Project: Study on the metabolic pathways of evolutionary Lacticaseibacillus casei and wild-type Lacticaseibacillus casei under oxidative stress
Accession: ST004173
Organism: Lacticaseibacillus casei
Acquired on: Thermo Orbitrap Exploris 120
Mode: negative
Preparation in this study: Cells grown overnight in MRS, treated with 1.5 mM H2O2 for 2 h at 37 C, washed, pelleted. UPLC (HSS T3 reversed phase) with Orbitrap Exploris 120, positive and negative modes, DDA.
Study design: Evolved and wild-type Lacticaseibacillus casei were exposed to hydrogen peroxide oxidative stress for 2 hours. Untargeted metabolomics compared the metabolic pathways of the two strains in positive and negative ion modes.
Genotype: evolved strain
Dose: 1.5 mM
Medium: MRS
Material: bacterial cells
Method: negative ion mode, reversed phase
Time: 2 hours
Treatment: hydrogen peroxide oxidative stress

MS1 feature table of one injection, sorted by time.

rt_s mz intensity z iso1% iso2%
42 373.209 4.3e5 - - -
43 245.114 3.5e6 - - -
43 217.083 3.4e6 - - -
43 305.018 3.3e6 - - -
43 262.093 3.1e6 - - -
43 171.041 2.9e6 - - -
43 256.094 2.7e6 - - -
43 144.030 2.7e6 - - -
43 173.057 2.5e6 - - -
43 386.168 2.1e6 - - -
43 190.036 1.9e6 - - -
43 284.137 1.9e6 - - -
43 299.136 1.9e6 - - -
43 260.125 1.9e6 - - -
43 134.047 1.9e6 - - -
43 147.030 1.8e6 - - -
43 341.146 1.7e6 - - -
43 188.093 1.7e6 - - -
43 255.072 1.6e6 - - -
43 520.172 1.5e6 1 28 -
43 443.190 1.5e6 - - -
43 345.141 1.4e6 - - -
43 229.083 1.4e6 - - -
43 173.093 1.3e6 - - -
43 341.120 1.3e6 - - -
43 402.163 1.3e6 - - -
43 282.083 1.3e6 - - -
43 474.184 1.2e6 - - -
43 359.157 1.2e6 - - -
43 329.147 1.1e6 - - -
43 299.099 1.1e6 - - -
43 171.078 1.1e6 - - -
43 517.190 1.1e6 - - -
43 515.211 1.1e6 - - -
43 217.119 1.1e6 - - -
43 318.131 1.0e6 - - -
43 272.089 1.0e6 - - -
43 187.073 9.5e5 - - -
43 244.130 9.4e5 - - -
43 484.217 9.4e5 - - -
43 433.157 9.0e5 - - -
43 287.136 9.0e5 - - -
43 290.136 8.9e5 - - -
43 324.094 8.7e5 - - -
43 313.044 8.3e5 - - -
43 499.215 7.6e5 - - -
43 192.034 7.5e5 - - -
43 242.115 7.5e5 - - -
43 618.238 7.4e5 - - -
43 556.237 7.3e5 - - -
43 349.125 7.3e5 - - -
43 432.174 7.0e5 - - -
43 375.152 6.8e5 - - -
43 489.196 6.6e5 - - -
43 340.055 6.6e5 - - -
43 351.141 6.3e5 - - -
43 600.228 6.1e5 - - -
43 251.077 6.0e5 - - -
43 150.042 5.9e5 - - -
43 296.099 5.6e5 - - -
43 629.253 5.4e5 - - -
43 315.060 5.4e5 - - -
43 799.323 5.3e5 - - -
43 352.081 5.3e5 - - -
43 201.088 5.2e5 - - -
43 485.200 5.1e5 - - -
43 343.126 5.1e5 - - -
43 460.027 5.0e5 - - -
43 325.089 4.9e5 - - -
43 331.199 4.9e5 - - -
43 476.163 4.7e5 - - -
43 540.243 4.7e5 - - -
43 245.078 4.6e5 - - -
43 516.130 4.5e5 - - -
43 377.122 4.4e5 - - -
43 343.162 4.3e5 - - -
43 176.056 4.2e5 - - -
43 102.020 3.0e6 - - -
43 197.013 2.3e6 - - -
43 428.179 2.1e6 - - -
43 116.072 1.8e6 - - -
43 115.004 1.7e6 - - -
43 458.188 1.1e6 - - -
43 687.259 1.0e6 - - -
43 187.109 9.8e5 - - -
43 470.188 8.4e5 - - -
43 301.152 8.3e5 - - -
43 488.200 8.1e5 - - -
43 126.020 7.7e5 - - -
43 670.205 7.6e5 - - -
43 163.061 7.6e5 - - -
43 112.999 7.5e5 - - -
43 268.142 7.0e5 - - -
43 229.047 6.8e5 - - -
43 347.040 6.2e5 - - -
43 422.143 5.6e5 - - -
43 395.131 5.5e5 - - -
43 292.104 5.4e5 - - -
43 232.046 5.2e5 - - -
43 146.082 5.1e5 - - -
43 521.211 4.5e5 - - -
43 614.243 4.5e5 - - -
43 639.322 4.4e5 - - -
43 313.152 4.1e5 - - -
43 227.066 7.5e5 - - -
43 204.051 6.3e5 - - -
43 575.232 6.2e5 - - -
43 412.183 5.4e5 - - -
43 354.072 5.1e5 - - -
43 98.025 4.6e5 - - -
44 164.957 2.4e6 - - -
44 290.088 2.3e6 - - -
44 160.062 1.7e6 - - -
44 160.025 1.6e6 - - -
44 173.104 1.0e6 - - -
44 232.945 5.2e5 - - -
44 216.928 2.3e6 - - -
44 376.090 7.3e5 - - -
44 412.966 7.3e5 - - -
44 283.034 6.7e5 - - -
44 128.960 6.5e5 - - -
44 206.049 6.0e5 - - -
44 131.046 5.9e5 - - -
44 711.220 5.8e5 - - -
44 396.993 1.5e6 - - -
44 102.957 7.8e5 - - -
44 198.918 7.7e5 - - -
44 345.020 7.1e5 - - -
44 180.931 6.8e5 - - -
44 186.929 5.8e5 - - -
44 214.049 5.6e5 - - -
44 266.005 5.5e5 - - -
44 283.024 5.2e5 - - -
45 131.035 2.2e6 - - -
45 352.853 1.2e6 - - -
45 111.020 1.1e6 - - -
45 302.101 9.2e5 - - -
45 298.115 7.6e5 - - -
45 284.099 5.4e5 - - -
45 344.102 4.5e5 - - -
45 164.948 3.3e6 - - -
45 336.878 1.3e6 - - -
45 125.001 1.2e6 - - -
45 265.995 1.2e6 - - -
45 238.901 1.0e6 - - -
45 315.000 7.5e5 - - -
45 305.064 4.9e5 - - -
45 271.081 4.8e5 - - -
45 270.029 1.8e6 1 20 -
45 330.870 9.2e5 - - -
45 292.924 7.9e5 - - -
45 406.066 5.8e5 - - -
45 326.109 4.6e5 - - -
45 369.050 4.3e5 - - -
45 126.905 2.7e6 - - -
45 352.843 1.5e6 - - -
45 314.906 1.4e6 - - -
45 198.908 7.5e5 - - -
45 284.990 6.3e5 - - -
45 316.739 6.1e5 - - -
45 275.017 5.7e5 - - -
45 252.964 5.3e5 - - -
45 302.136 4.8e5 - - -
45 281.969 4.4e5 - - -
46 314.896 3.6e6 - - -
46 98.964 3.2e6 - - -
46 232.893 2.7e6 - - -
46 336.868 2.3e6 - - -
46 338.989 1.9e6 - - -
46 426.022 1.5e6 - - -
46 601.130 1.3e6 - - -
46 238.892 1.1e6 - - -
46 154.919 8.0e5 - - -
46 763.184 7.7e5 - - -
46 341.909 7.6e5 - - -
46 263.008 7.1e5 - - -
46 121.029 6.5e5 - - -
46 263.017 4.7e5 - - -
46 360.097 4.2e5 - - -
46 293.019 2.6e6 - - -
46 218.905 2.4e6 - - -
46 314.886 1.1e6 - - -
46 218.914 8.8e5 - - -
46 378.072 8.5e5 - - -
46 439.875 8.1e5 - - -
46 180.921 7.6e5 - - -
46 254.981 5.5e5 - - -
46 434.845 4.7e5 - - -
46 364.055 4.3e5 - - -
46 438.091 1.2e6 - - -
46 395.064 7.1e5 - - -
46 399.046 6.1e5 - - -
47 336.858 2.2e6 - - -
47 379.069 1.9e6 1 18 -
47 369.038 1.3e6 - - -
47 352.831 1.3e6 - - -
47 234.880 8.4e5 - - -
47 174.041 7.0e5 - - -
47 79.957 7.0e5 - - -
47 304.982 6.4e5 - - -
47 330.851 6.3e5 - - -
47 97.959 2.3e6 - - -
47 341.029 1.5e6 - - -
47 73.029 6.3e5 - - -
47 253.998 5.8e5 - - -
47 196.923 2.6e6 - - -
47 85.029 1.2e6 - - -
47 444.023 7.1e5 - - -
47 96.965 2.1e6 - - -
47 314.877 1.5e6 - - -
47 96.972 1.3e6 - - -
47 408.946 1.0e6 - - -
47 96.966 8.4e5 - - -
47 152.986 8.1e5 - - -
47 196.932 7.7e5 - - -
47 332.951 6.8e5 - - -
47 291.002 5.4e5 - - -
47 210.992 4.7e5 - - -
47 215.026 4.3e5 - - -
47 225.008 4.1e5 - - -
48 310.979 1.9e6 - - -
48 391.032 6.0e5 - - -
48 446.892 5.5e5 - - -
48 534.933 5.0e5 - - -
48 420.012 4.7e5 - - -
48 218.914 4.4e5 - - -
48 88.004 8.8e5 - - -
48 430.918 7.8e5 - - -
48 348.924 5.4e5 - - -
48 102.028 4.8e5 - - -
48 89.026 4.3e5 - - -
48 463.099 4.8e5 - - -
49 533.928 6.9e5 - - -
49 440.873 6.3e5 - - -
49 346.813 4.7e5 - - -
49 485.081 4.7e5 - - -
49 440.087 4.1e5 - - -
49 405.029 3.5e6 1 18 -
49 289.937 3.2e6 - - -
49 516.059 7.0e5 - - -
49 540.951 5.7e5 - - -
49 503.003 4.2e5 - - -
49 280.989 4.1e5 - - -
49 341.897 1.5e6 - - -
49 130.999 6.6e5 - - -
49 359.967 4.4e5 - - -
49 96.957 1.2e6 - - -
49 96.966 6.0e5 - - -
49 208.054 5.0e5 - - -
49 538.083 4.4e5 - - -
49 279.908 4.4e5 - - -
50 435.958 2.1e6 1 29 -
50 268.013 6.0e5 - - -
50 191.002 5.7e5 - - -
50 442.979 4.3e5 - - -
50 289.068 8.6e5 - - -
50 175.933 7.6e5 - - -
50 248.978 5.8e5 - - -
50 279.029 1.6e6 - - -
50 213.002 7.6e5 - - -
50 259.007 7.2e5 - - -
51 147.030 1.9e6 - - -
51 199.038 1.4e6 - - -
51 424.007 7.5e5 - - -
51 144.030 1.5e6 - - -
51 126.020 6.9e5 - - -
51 342.906 6.4e5 - - -
51 187.001 2.9e6 - - -
51 303.033 1.5e6 - - -
51 290.944 5.1e5 - - -
51 342.119 4.9e5 - - -
52 333.963 6.8e5 - - -
52 289.037 5.0e5 - - -
52 333.094 1.4e6 1 17 -
52 217.012 1.1e6 - - -
52 431.140 5.5e5 - - -
52 208.983 1.5e6 - - -
52 232.975 9.4e5 - - -
52 565.048 7.9e5 - - -
52 240.911 7.7e5 - - -
52 341.040 4.7e5 - - -
52 231.967 4.7e5 - - -
52 187.042 1.2e6 - - -
52 224.948 9.2e5 - - -
52 146.983 5.0e5 - - -
53 246.008 7.4e5 - - -
53 96.965 6.2e5 - - -
53 103.004 3.0e6 - - -
53 606.074 1.6e6 1 28 -
53 307.034 1.0e6 - - -
53 188.949 9.1e5 - - -
53 96.957 5.3e5 - - -
53 442.017 5.3e5 - - -
53 298.024 5.2e5 - - -
54 157.012 1.7e6 - - -
54 240.049 7.6e5 - - -
54 247.985 1.1e6 - - -
54 384.984 7.4e5 - - -
54 306.050 4.4e5 - - -
54 247.994 4.4e5 - - -
54 232.893 4.3e5 - - -
54 196.885 8.3e5 - - -
54 196.023 6.6e5 - - -
54 190.036 5.1e5 - - -
54 226.012 1.1e6 - - -
54 163.025 9.2e5 - - -
55 315.131 6.1e5 - - -
55 100.004 6.0e5 - - -
55 402.995 8.7e5 - - -
55 229.047 4.9e5 - - -
55 146.939 4.2e5 - - -
56 160.025 2.2e6 1 6 -
56 198.936 4.8e5 - - -
56 235.926 4.6e5 - - -
56 420.009 1.8e6 - - -
56 262.093 2.3e6 - - -
56 134.047 9.9e5 - - -
56 361.136 7.7e5 - - -
56 145.014 7.6e5 - - -
56 203.067 7.2e5 - - -
56 130.015 6.1e5 - - -
56 217.083 3.3e6 - - -
56 150.042 9.8e5 - - -
56 526.119 9.3e5 - - -
56 373.136 8.6e5 - - -
56 361.010 8.4e5 - - -
56 340.044 7.1e5 - - -
57 514.071 2.6e6 - - -
57 347.039 1.8e6 - - -
57 185.057 3.4e6 - - -
57 278.124 2.5e6 - - -
57 215.067 1.8e6 - - -
57 328.045 1.8e6 - - -
57 174.041 1.6e6 - - -
57 290.088 1.5e6 - - -
57 629.054 3.6e6 - - -
57 238.003 2.6e6 - - -
57 668.076 2.4e6 - - -
57 211.001 1.9e6 - - -
57 539.067 1.4e6 - - -
57 256.094 1.2e6 - - -
57 251.077 1.0e6 - - -
58 652.082 3.5e6 - - -
58 709.114 3.2e6 1 26 -
58 652.195 2.7e6 - - -
58 513.124 2.5e6 - - -
58 693.118 2.1e6 - - -
58 383.047 1.7e6 - - -
58 154.998 1.3e6 - - -
58 232.047 1.1e6 - - -
58 135.031 1.0e6 - - -
58 537.038 9.3e5 - - -
58 147.030 3.4e6 - - -
58 627.985 1.4e6 - - -
58 187.042 1.0e6 - - -
58 426.963 1.5e6 - - -
58 628.993 2.9e6 - - -
59 436.964 2.9e6 - - -
59 122.025 9.8e5 - - -
59 310.969 3.0e6 - - -
59 289.937 1.9e6 - - -
59 275.071 9.4e5 - - -
59 666.211 8.1e5 - - -
60 474.184 2.7e6 1 21 -
60 89.021 2.2e6 - - -
60 373.981 1.6e6 - - -
60 186.041 1.2e6 - - -
60 223.046 1.0e6 - - -
60 310.979 7.5e5 - - -
60 247.094 7.2e5 - - -
60 318.131 6.8e5 - - -
60 499.179 5.6e5 - - -
60 208.055 5.0e5 - - -
60 295.034 3.0e6 - - -
60 372.974 1.7e6 - - -
60 358.018 1.6e6 - - -
60 129.032 1.6e6 - - -
60 536.167 1.4e6 - - -
60 513.076 7.3e5 - - -
60 370.125 5.7e5 - - -
60 114.020 4.4e5 - - -
60 275.088 1.9e6 - - -
60 402.995 7.0e5 - - -
60 190.998 5.3e5 - - -
61 359.157 2.8e6 - - -
61 217.119 2.1e6 - - -
61 247.985 2.0e6 - - -
61 115.004 2.0e6 - - -
61 440.040 1.9e6 - - -
61 247.994 1.4e6 - - -
61 357.003 9.8e5 - - -
61 164.012 8.9e5 - - -
61 262.093 8.3e5 - - -
61 284.075 7.4e5 - - -
61 310.997 6.4e5 - - -
61 345.141 5.2e5 - - -
61 306.083 5.0e5 - - -
61 127.004 4.2e5 - - -
61 72.993 1.3e6 - - -
61 146.046 1.2e6 - - -
